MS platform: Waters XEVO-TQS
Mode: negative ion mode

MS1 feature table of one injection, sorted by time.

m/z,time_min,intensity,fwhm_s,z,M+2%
175.093,11.90,1.5e6,29,-,-
452.030,11.90,1.1e6,16,-,-
151.533,11.90,1.1e6,55,-,-
299.162,11.90,1.1e6,26,-,-
325.281,11.95,1.7e6,18,-,-
119.073,11.95,1.0e6,29,-,-
119.009,11.99,1.6e6,69,-,-
292.697,11.99,1.5e6,50,-,-
479.683,11.99,1.4e6,26,-,-
422.072,11.99,1.3e6,24,-,-
196.988,11.99,1.2e6,24,-,-
217.923,11.99,1.0e6,11,-,-
338.981,12.03,1.0e6,45,-,-
268.818,12.08,1.3e6,53,-,-
268.690,12.08,1.3e6,18,-,-
156.719,12.08,1.2e6,40,-,-
180.535,12.08,9.2e5,21,-,-
275.028,12.08,9.0e5,34,-,-
157.039,12.12,1.7e6,45,-,-
156.975,12.12,1.6e6,29,-,-
136.680,12.12,1.6e6,26,-,-
115.168,12.12,1.5e6,74,-,-
265.297,12.12,1.3e6,26,-,-
367.340,12.21,1.6e6,29,-,-
175.157,12.21,1.4e6,37,-,-
158.832,12.21,1.0e6,21,-,-
114.720,12.25,1.6e6,124,-,-
298.842,12.25,1.4e6,26,-,-
298.586,12.25,1.4e6,16,-,-
421.816,12.25,1.4e6,37,-,-
284.566,12.25,1.1e6,18,-,-
136.232,12.30,1.5e6,26,-,-
135.719,12.30,1.4e6,29,-,-
293.017,12.30,1.4e6,45,-,-
170.868,12.30,1.3e6,24,-,-
114.656,12.30,1.1e6,16,-,-
220.868,12.30,1.0e6,13,-,-
282.582,12.34,1.4e6,32,-,-
269.266,12.34,1.3e6,34,-,-
114.528,12.34,1.1e6,24,-,-
366.763,12.34,1.1e6,13,-,-
218.115,12.38,1.3e6,32,-,-
266.577,12.38,1.3e6,42,-,-
266.513,12.38,1.3e6,34,-,-
151.597,12.38,1.0e6,16,-,-
499.143,12.43,1.5e6,47,-,-
92.695,12.43,1.4e6,45,-,-
123.747,12.43,1.2e6,26,-,-
479.619,12.43,1.2e6,45,-,-
299.098,12.43,1.1e6,18,-,-
253.261,12.43,1.1e6,29,-,-
217.667,12.43,1.1e6,32,-,-
367.211,12.47,1.6e6,21,-,-
135.591,12.47,1.3e6,24,-,-
88.790,12.47,1.2e6,37,-,-
218.243,12.47,1.0e6,32,-,-
95.128,12.47,8.6e5,21,-,-
217.923,12.52,1.4e6,32,-,-
298.970,12.52,1.4e6,42,-,-
498.247,12.52,1.3e6,18,-,-
92.567,12.52,1.3e6,18,-,-
146.795,12.52,1.2e6,29,-,-
252.749,12.52,1.0e6,18,-,-
118.625,12.52,9.1e5,16,-,-
576.212,12.56,1.6e6,21,-,-
218.179,12.56,1.4e6,29,-,-
157.167,12.56,1.0e6,32,-,-
253.197,12.56,9.8e5,24,-,-
241.290,12.60,1.4e6,18,-,-
114.592,12.60,1.1e6,16,-,-
240.970,12.65,1.5e6,61,-,-
175.093,12.65,1.4e6,50,-,-
135.847,12.65,1.2e6,26,-,-
136.936,12.65,1.2e6,21,-,-
146.603,12.65,1.0e6,21,-,-
268.882,12.69,1.7e6,26,-,-
170.740,12.69,1.6e6,76,-,-
157.231,12.69,1.5e6,16,-,-
201.278,12.69,1.4e6,29,-,-
174.709,12.69,1.4e6,40,-,-
325.089,12.69,1.3e6,37,-,-
161.008,12.69,1.2e6,21,-,-
298.586,12.69,1.1e6,13,-,-
257.167,12.69,7.8e5,21,-,-
269.330,12.78,1.6e6,21,-,-
366.827,12.78,1.3e6,29,-,-
256.590,12.78,1.2e6,50,-,-
137.256,12.82,1.7e6,87,-,-
156.719,12.82,1.6e6,21,-,-
168.563,12.82,1.6e6,84,-,-
479.555,12.82,1.4e6,21,-,-
169.267,12.82,1.4e6,24,-,-
114.528,12.82,1.3e6,11,-,-
217.731,12.82,1.2e6,21,-,-
134.823,12.82,9.6e5,26,-,-
169.075,12.87,1.6e6,61,-,-
256.526,12.87,1.6e6,16,-,-
310.941,12.87,1.2e6,34,-,-
197.180,12.87,1.1e6,21,-,-
201.150,12.91,1.5e6,26,-,-
171.764,12.91,1.4e6,11,-,-
116.833,12.91,1.1e6,13,-,-
227.334,12.91,1.0e6,21,-,-
134.887,12.91,9.0e5,29,-,-
253.133,12.91,8.6e5,21,-,-
366.891,12.96,1.4e6,50,-,-
241.034,12.96,1.2e6,11,-,-
201.022,12.96,1.1e6,32,-,-
136.872,13.00,1.6e6,174,-,-
241.098,13.00,1.5e6,74,-,-
92.631,13.00,1.3e6,18,-,-
117.153,13.00,1.1e6,11,-,-
174.965,13.00,1.0e6,13,-,-
124.067,13.00,1.0e6,34,-,-
632.156,13.00,8.9e5,37,-,-
137.128,13.04,1.4e6,53,-,-
180.791,13.04,1.4e6,29,-,-
299.098,13.04,1.2e6,26,-,-
201.086,13.09,1.7e6,24,-,-
298.906,13.09,1.3e6,42,-,-
298.778,13.09,1.3e6,34,-,-
137.896,13.09,1.1e6,32,-,-
116.769,13.13,1.4e6,61,-,-
281.109,13.13,1.2e6,24,-,-
175.029,13.17,1.6e6,32,-,-
265.297,13.17,1.5e6,74,-,-
276.756,13.17,1.2e6,26,-,-
116.961,13.17,1.2e6,29,-,-
217.795,13.17,1.2e6,21,-,-
171.124,13.22,1.7e6,47,-,-
117.217,13.22,1.5e6,26,-,-
174.517,13.22,1.4e6,24,-,-
88.918,13.22,1.3e6,53,-,-
134.631,13.22,1.2e6,29,-,-
137.960,13.22,8.9e5,18,-,-
119.201,13.26,1.5e6,16,-,-
284.566,13.26,1.2e6,24,-,-
275.156,13.26,1.0e6,45,-,-
138.280,13.31,1.1e6,29,-,-
479.555,13.31,1.1e6,16,-,-
168.563,13.35,1.6e6,13,-,-
89.046,13.35,1.6e6,29,-,-
256.526,13.35,1.3e6,16,-,-
269.010,13.39,1.6e6,37,-,-
268.818,13.39,1.5e6,45,-,-
89.110,13.39,1.3e6,21,-,-
170.484,13.39,1.3e6,26,-,-
158.896,13.39,1.2e6,45,-,-
170.548,13.39,1.1e6,18,-,-
498.247,13.44,1.4e6,40,-,-
690.531,13.44,1.2e6,29,-,-
119.137,13.44,1.1e6,18,-,-
156.911,13.48,1.4e6,63,-,-
158.960,13.48,1.2e6,37,-,-
118.753,13.48,1.1e6,42,-,-
690.787,13.48,8.2e5,18,-,-
498.183,13.53,1.4e6,24,-,-
174.837,13.53,1.3e6,34,-,-
136.040,13.53,1.3e6,153,-,-
93.336,13.53,1.3e6,29,-,-
280.981,13.57,1.6e6,11,-,-
136.680,13.57,1.6e6,26,-,-
137.192,13.57,1.6e6,26,-,-
169.139,13.57,1.5e6,116,-,-
477.635,13.57,1.5e6,53,-,-
136.744,13.57,1.4e6,40,-,-
449.533,13.57,1.3e6,37,-,-
136.552,13.57,1.1e6,34,-,-
89.174,13.57,1.1e6,34,-,-
115.232,13.57,8.7e5,16,-,-
576.724,13.57,7.5e5,26,-,-
135.911,13.61,1.4e6,29,-,-
165.298,13.61,1.2e6,40,-,-
118.945,13.66,1.6e6,32,-,-
151.597,13.66,1.4e6,61,-,-
117.025,13.66,1.4e6,90,-,-
157.039,13.66,1.3e6,21,-,-
200.958,13.66,1.3e6,53,-,-
140.457,13.66,1.1e6,21,-,-
170.676,13.70,1.5e6,71,-,-
124.003,13.70,1.4e6,24,-,-
137.256,13.70,1.3e6,29,-,-
298.906,13.70,1.2e6,29,-,-
217.923,13.70,1.1e6,32,-,-
88.598,13.70,1.0e6,24,-,-
218.179,13.70,1.0e6,45,-,-
227.078,13.75,1.1e6,16,-,-
151.533,13.79,1.6e6,45,-,-
137.000,13.79,1.4e6,34,-,-
227.014,13.79,1.4e6,32,-,-
339.301,13.79,1.1e6,21,-,-
576.276,13.83,1.7e6,40,-,-
172.340,13.83,1.5e6,34,-,-
293.273,13.83,1.3e6,26,-,-
298.970,13.83,1.2e6,24,-,-
156.719,13.88,1.6e6,40,-,-
249.100,13.88,1.3e6,18,-,-
62.347,13.92,1.4e6,55,-,-
136.808,13.92,1.2e6,42,-,-
123.747,13.92,1.1e6,53,-,-
292.889,13.92,1.0e6,32,-,-
118.817,13.92,9.5e5,40,-,-
155.118,13.92,9.2e5,21,-,-
282.582,13.97,1.5e6,58,-,-
325.153,13.97,1.0e6,21,-,-
116.897,14.01,1.5e6,18,-,-
135.911,14.01,1.5e6,32,-,-
269.138,14.01,1.1e6,29,-,-
158.960,14.05,1.5e6,26,-,-
172.468,14.05,1.5e6,37,-,-
171.124,14.05,1.5e6,16,-,-
137.064,14.05,1.2e6,29,-,-
156.783,14.05,1.2e6,18,-,-
366.763,14.05,7.5e5,21,-,-
451.966,14.10,1.4e6,16,-,-
171.636,14.10,1.4e6,24,-,-
168.435,14.10,1.1e6,21,-,-
576.340,14.10,9.2e5,18,-,-
366.955,14.14,1.6e6,29,-,-
268.946,14.14,1.4e6,18,-,-
119.137,14.14,1.4e6,26,-,-
121.186,14.14,1.2e6,26,-,-
118.881,14.14,1.0e6,21,-,-
284.502,14.18,1.6e6,45,-,-
158.703,14.18,1.3e6,18,-,-
117.153,14.18,9.3e5,24,-,-
227.334,14.23,1.6e6,24,-,-
157.231,14.23,1.3e6,32,-,-
227.142,14.23,1.3e6,18,-,-
116.769,14.23,1.3e6,29,-,-
265.425,14.23,9.9e5,24,-,-
253.197,14.23,9.9e5,37,-,-
115.168,14.27,1.5e6,34,-,-
266.513,14.27,1.3e6,26,-,-
117.025,14.27,1.0e6,13,-,-
274.900,14.27,9.8e5,18,-,-
120.802,14.27,8.8e5,11,-,-
241.034,14.32,1.6e6,34,-,-
156.975,14.32,1.4e6,34,-,-
172.212,14.32,1.3e6,24,-,-
119.265,14.32,1.3e6,13,-,-
367.403,14.36,1.4e6,24,-,-
88.982,14.36,1.1e6,32,-,-
137.704,14.36,9.0e5,18,-,-
137.256,14.40,1.4e6,40,-,-
168.499,14.40,1.4e6,21,-,-
269.202,14.40,1.2e6,18,-,-
269.266,14.45,1.5e6,29,-,-
170.484,14.45,1.1e6,34,-,-
240.906,14.49,1.7e6,87,-,-
226.886,14.49,1.7e6,29,-,-
151.533,14.49,1.5e6,34,-,-
89.174,14.49,1.2e6,21,-,-
233.031,14.49,1.1e6,34,-,-
125.732,14.49,9.6e5,16,-,-
116.897,14.49,9.4e5,21,-,-
134.887,14.54,1.2e6,24,-,-
274.772,14.54,1.1e6,18,-,-
268.882,14.54,1.0e6,32,-,-
156.783,14.54,8.5e5,26,-,-
146.603,14.58,1.4e6,24,-,-
123.875,14.58,1.2e6,29,-,-
172.148,14.62,1.3e6,13,-,-
124.067,14.67,1.5e6,18,-,-
186.809,14.67,9.2e5,21,-,-
124.003,14.71,1.5e6,29,-,-
256.590,14.71,1.2e6,24,-,-
118.753,14.71,1.1e6,29,-,-
